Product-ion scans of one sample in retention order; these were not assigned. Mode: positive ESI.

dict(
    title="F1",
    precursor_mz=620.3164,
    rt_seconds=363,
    productMz=[148.006,162.055,190.051,208.061,209.064,230.043,231.046,355.265,393.975,395.253,413.267,414.266,431.272,475.993,477.994,484.247,502.257,540.002,618.457,620.316],
    relInt=[377,395,210,583,270,10000,1338,451,234,274,2708,778,355,240,244,240,277,667,250,4238]
)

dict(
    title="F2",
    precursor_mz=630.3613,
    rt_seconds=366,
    productMz=[105.072,120.083,130.070,200.139,227.155,228.156,229.151,230.159,239.132,243.151,244.146,244.164,261.138,262.141,289.132,290.133,374.223,375.227,376.226,384.939,402.217,479.848,515.300,527.175,534.224,536.241,627.333,630.356],
    relInt=[477,614,1151,536,4758,1360,745,608,490,719,510,503,5342,660,915,902,10000,3110,569,575,4785,490,1385,484,523,726,555,582]
)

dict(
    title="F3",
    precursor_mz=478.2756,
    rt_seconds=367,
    productMz=[79.035,91.060,98.064,99.085,104.110,108.062,124.116,130.069,146.112,152.145,158.099,165.043,191.029,206.101,207.094,217.141,271.180,272.180,299.179,304.825,305.000,306.278,307.278,308.293,310.122,316.060,349.228,431.253],
    relInt=[671,1884,795,582,445,521,1048,507,459,486,4075,610,473,1787,507,486,6270,1664,1178,500,500,10000,1500,521,493,479,493,1069]
)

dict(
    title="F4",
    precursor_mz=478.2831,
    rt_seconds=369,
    productMz=[85.061,91.062,95.094,110.103,124.114,134.094,149.082,172.122,173.133,175.116,178.178,181.047,189.129,205.076,213.167,249.110,265.140,271.183,273.154,306.279,307.280,341.208,386.027,395.226,413.233,431.203,431.249,476.339],
    relInt=[299,329,496,334,526,299,368,428,316,316,406,334,594,338,453,423,295,1329,303,10000,838,329,316,312,299,410,470,440]
)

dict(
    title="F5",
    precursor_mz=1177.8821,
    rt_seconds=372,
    productMz=[339.267,357.277,358.281,359.285,375.288,376.291,393.298,767.581,768.584,785.591,786.595,787.598],
    relInt=[283,9077,2269,290,4373,1207,615,1097,530,10000,5474,1414]
)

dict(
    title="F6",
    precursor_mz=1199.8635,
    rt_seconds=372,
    productMz=[415.280,416.283,417.288,433.290,434.293,608.421,608.925,807.573,808.577,809.579,810.584],
    relInt=[9780,2458,364,1588,414,323,266,10000,5239,1384,206]
)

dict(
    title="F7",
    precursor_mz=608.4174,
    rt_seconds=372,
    productMz=[215.180,229.199,261.183,339.264,357.277,358.283,359.285,431.251,449.257,450.256,467.268,468.268,608.423],
    relInt=[224,224,204,605,10000,3110,348,367,771,336,590,266,361]
)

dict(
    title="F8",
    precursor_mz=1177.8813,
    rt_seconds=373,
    productMz=[339.268,357.279,358.282,359.286,375.288,376.294,377.294,393.300,767.588,768.577,785.594,786.596,787.608],
    relInt=[418,10000,2832,308,4402,1209,216,498,446,309,4385,2262,460]
)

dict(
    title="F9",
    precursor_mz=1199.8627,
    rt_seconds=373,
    productMz=[415.225,415.280,416.285,417.289,419.181,433.292,434.299,805.458,806.461,807.573,808.578,809.580,810.579],
    relInt=[240,10000,1978,374,373,1801,371,345,236,7256,4111,1237,239]
)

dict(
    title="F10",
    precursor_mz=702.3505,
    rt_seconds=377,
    productMz=[152.053,184.073,185.097,262.039,262.111,266.251,267.123,277.088,293.120,293.246,300.287,317.116,335.120,357.276,393.257,394.264,434.175,439.154,448.252,451.164,496.174,498.157,523.292,539.296,589.220,644.017,684.333,702.347],
    relInt=[241,522,179,191,197,229,187,231,259,184,206,214,294,204,298,234,189,206,182,182,191,594,373,241,209,328,256,10000]
)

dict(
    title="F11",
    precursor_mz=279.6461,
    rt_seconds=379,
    productMz=[98.989,104.110,115.993,117.069,125.003,133.108,136.934,149.009,154.939,157.000,161.137,162.947,163.017,172.953,181.029,183.043,184.074,185.078,190.961,198.969,206.996,210.969,213.924,216.977,228.060,228.979,240.102,259.043],
    relInt=[668,2469,643,893,2734,1038,989,692,724,571,571,820,981,1279,2494,603,10000,812,2092,877,1143,820,861,1882,563,1263,2839,1320]
)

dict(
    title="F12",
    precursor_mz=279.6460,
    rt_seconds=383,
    productMz=[86.101,95.091,104.112,112.995,125.004,131.004,136.934,149.015,154.945,162.948,163.018,167.023,172.952,180.961,181.029,184.075,185.078,190.964,192.959,198.969,210.969,216.979,217.985,228.979,240.100,244.025,246.988,258.040],
    relInt=[776,441,3936,1709,2329,1647,513,1509,662,894,530,544,803,795,422,10000,587,2059,471,1212,897,3254,415,2046,859,467,724,665]
)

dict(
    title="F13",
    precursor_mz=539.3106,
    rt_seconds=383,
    productMz=[86.102,104.111,146.984,240.100,337.272,473.196,483.246,484.248,502.327,503.331,509.774,539.313],
    relInt=[292,6157,572,247,661,336,10000,828,847,218,215,679]
)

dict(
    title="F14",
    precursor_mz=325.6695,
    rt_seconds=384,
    productMz=[79.058,86.101,93.077,104.110,105.117,107.054,112.996,125.007,131.004,136.935,142.090,149.015,151.109,167.026,181.027,184.073,185.079,210.974,216.977,228.977,240.105,244.026,246.994,254.991,258.041,289.915,317.178,319.183],
    relInt=[728,1130,762,4626,1034,657,1192,1192,806,964,745,2595,841,1288,999,10000,841,1052,1726,2227,1963,973,657,701,824,684,657,981]
)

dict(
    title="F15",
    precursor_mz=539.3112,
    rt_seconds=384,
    productMz=[86.101,104.111,105.115,146.984,337.272,483.246,484.254,502.329,537.296],
    relInt=[367,7065,292,797,839,10000,834,486,269]
)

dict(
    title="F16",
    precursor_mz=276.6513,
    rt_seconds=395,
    productMz=[77.047,81.074,86.098,87.103,104.113,109.101,112.995,125.003,125.094,131.006,149.014,151.969,154.940,163.011,167.029,174.948,180.959,183.915,184.075,190.962,192.956,198.968,213.918,214.961,216.982,228.978,244.126,263.231],
    relInt=[547,570,539,570,4399,742,570,1203,531,914,781,500,508,539,789,617,1031,516,10000,2915,773,1282,523,609,2649,1266,539,516]
)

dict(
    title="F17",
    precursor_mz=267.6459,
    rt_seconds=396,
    productMz=[86.103,104.111,105.114,112.996,118.924,125.004,131.002,136.933,149.018,154.942,162.947,163.021,167.026,172.955,180.960,184.075,185.079,190.963,192.960,198.966,208.004,210.969,216.978,228.980,231.962,240.100,244.034,258.042],
    relInt=[798,3682,593,2213,418,1088,880,970,1210,714,1048,923,616,889,374,10000,994,1583,930,960,340,869,3430,2722,323,539,391,424]
)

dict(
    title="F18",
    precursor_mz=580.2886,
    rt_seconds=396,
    productMz=[104.111,135.127,146.064,174.060,180.955,184.078,198.969,216.976,228.976,234.987,244.028,273.004,286.033,313.277,314.059,364.123,419.190,431.183,437.187,438.210,449.185,459.247,475.202,478.264,534.273,577.390,578.348,580.282],
    relInt=[10000,573,864,1182,573,665,1493,2031,630,842,630,920,941,913,1670,602,637,651,1486,693,778,870,722,1550,1175,750,736,665]
)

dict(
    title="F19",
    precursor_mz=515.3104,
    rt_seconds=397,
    productMz=[86.101,104.111,146.985,176.997,184.074,237.113,313.268,415.225,459.247,460.250,478.320,479.274,513.310],
    relInt=[246,5537,567,334,203,203,426,307,10000,550,489,231,622]
)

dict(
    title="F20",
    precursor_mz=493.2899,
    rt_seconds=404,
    productMz=[85.109,96.092,98.988,104.110,116.998,123.125,125.005,134.089,155.010,157.104,184.075,186.034,191.029,191.114,209.083,256.129,259.096,319.186,342.212,353.188,367.215,367.278,409.237,411.248,421.199,425.375,486.262,493.295],
    relInt=[246,304,759,2112,226,223,661,240,1721,402,10000,253,371,273,256,209,223,358,246,263,256,233,226,985,341,229,219,294]
)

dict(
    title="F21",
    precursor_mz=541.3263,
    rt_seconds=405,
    productMz=[104.111,105.117,146.985,339.286,483.238,485.260,486.265,504.336,539.317,541.330],
    relInt=[5415,265,551,673,381,10000,727,228,2404,495]
)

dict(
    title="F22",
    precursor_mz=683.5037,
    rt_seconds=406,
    productMz=[83.084,104.108,105.074,110.114,126.091,173.135,175.144,217.042,255.147,257.124,351.245,352.251,357.217,374.161,393.260,421.212,421.281,485.261,486.273,510.389,544.341,545.345,599.892,662.443,666.637,667.260,681.445,683.500],
    relInt=[352,916,356,406,337,337,317,317,312,282,352,500,287,317,505,317,282,693,406,307,287,678,287,327,282,347,559,10000]
)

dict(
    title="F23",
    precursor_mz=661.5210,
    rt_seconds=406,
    productMz=[95.089,109.105,119.085,133.104,135.122,147.116,149.128,162.141,177.134,179.142,184.068,185.157,191.152,192.139,205.157,209.154,243.209,261.223,279.131,279.231,280.235,297.242,298.239,353.201,393.253,522.348,543.259,617.304],
    relInt=[439,407,362,371,443,389,480,357,398,1068,746,380,407,398,679,475,425,1874,357,10000,1675,2915,493,430,448,475,471,498]
)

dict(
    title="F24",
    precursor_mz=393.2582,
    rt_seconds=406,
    productMz=[104.113,124.997,125.100,128.068,138.982,144.040,147.049,147.116,156.989,171.003,172.060,174.140,177.106,182.041,191.002,203.052,215.189,224.115,262.145,290.987,303.199,345.211,353.209,362.056,393.261],
    relInt=[652,1050,691,593,671,847,652,564,555,798,642,593,652,613,613,1060,564,603,749,817,691,613,623,729,10000]
)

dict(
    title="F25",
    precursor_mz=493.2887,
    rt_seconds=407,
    productMz=[86.102,98.990,104.114,107.093,109.106,123.060,125.002,144.047,155.013,167.075,173.018,183.000,184.074,185.137,205.126,223.073,253.080,257.060,258.103,287.066,301.110,304.908,313.271,340.285,371.158,402.365,473.247,491.251],
    relInt=[1328,3237,1216,594,459,452,699,544,5859,481,622,707,10000,558,636,749,961,481,523,813,466,474,764,502,459,544,488,2255]
)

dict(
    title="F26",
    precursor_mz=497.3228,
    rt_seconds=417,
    productMz=[96.072,98.991,104.110,111.078,125.005,145.104,149.012,150.100,155.017,164.019,184.072,185.080,185.134,190.969,208.060,231.034,287.053,291.893,313.167,313.272,319.189,326.167,387.134,409.236,421.945,453.139,495.305,497.319],
    relInt=[443,693,1262,450,550,400,425,369,544,443,5332,806,443,425,381,375,475,356,375,387,381,431,375,369,400,456,1237,10000]
)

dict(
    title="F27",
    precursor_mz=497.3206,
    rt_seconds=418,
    productMz=[104.113,136.121,150.021,156.109,176.108,181.026,184.073,185.082,199.027,199.114,209.094,227.142,253.191,266.935,281.151,299.151,339.269,350.164,355.214,357.958,361.096,371.218,376.337,436.088,475.212,479.313,495.318,497.322],
    relInt=[522,290,348,425,319,338,4304,488,329,363,324,290,324,314,290,411,324,290,338,338,406,382,324,319,348,382,498,10000]
)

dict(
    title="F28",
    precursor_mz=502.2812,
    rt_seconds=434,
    productMz=[109.107,133.103,136.933,137.101,165.093,182.063,195.009,210.146,216.022,230.121,261.105,275.149,286.102,301.057,353.238,397.242,398.241,415.249,416.229,433.210,433.260,434.270,444.330,451.271,452.272,453.275,456.294,485.144],
    relInt=[429,437,422,548,540,481,548,466,437,422,629,459,526,489,459,2886,540,3694,526,629,4338,437,518,10000,1584,911,562,437]
)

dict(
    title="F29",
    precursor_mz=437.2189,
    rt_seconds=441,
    productMz=[97.971,110.979,137.040,137.102,147.079,151.076,152.079,165.007,175.041,197.860,201.080,203.138,227.179,237.128,245.098,252.134,317.180,318.182,333.175,335.189,336.197,376.208,393.024],
    relInt=[494,846,464,546,524,734,516,950,457,674,449,509,464,457,494,494,8535,1714,681,10000,1685,449,434]
)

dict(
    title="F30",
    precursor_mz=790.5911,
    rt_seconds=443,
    productMz=[126.058,161.119,226.103,249.109,249.181,261.218,273.076,306.277,307.226,346.268,356.170,375.242,388.014,391.211,398.227,411.335,439.239,466.306,467.311,468.312,469.225,469.316,470.333,487.222,561.268,635.189,661.790,727.457],
    relInt=[293,221,240,228,221,323,232,282,300,1107,274,335,255,498,236,285,403,920,10000,3850,338,475,259,259,221,224,274,217]
)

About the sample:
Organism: Mus musculus
MS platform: maXis 4G
Preparation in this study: Samples extracted with methanol-water (7:3) with sulfadimethoxine internal standard; reverse phase C18 LC-MS on a maXis qTOF, positive electrospray.
Sample: material: feces; extract: methanol-water (7:3); treatment: vehicle; time: time point 3
Title: Bile acids gavage experiment
Keywords: bile acids, mice
Repository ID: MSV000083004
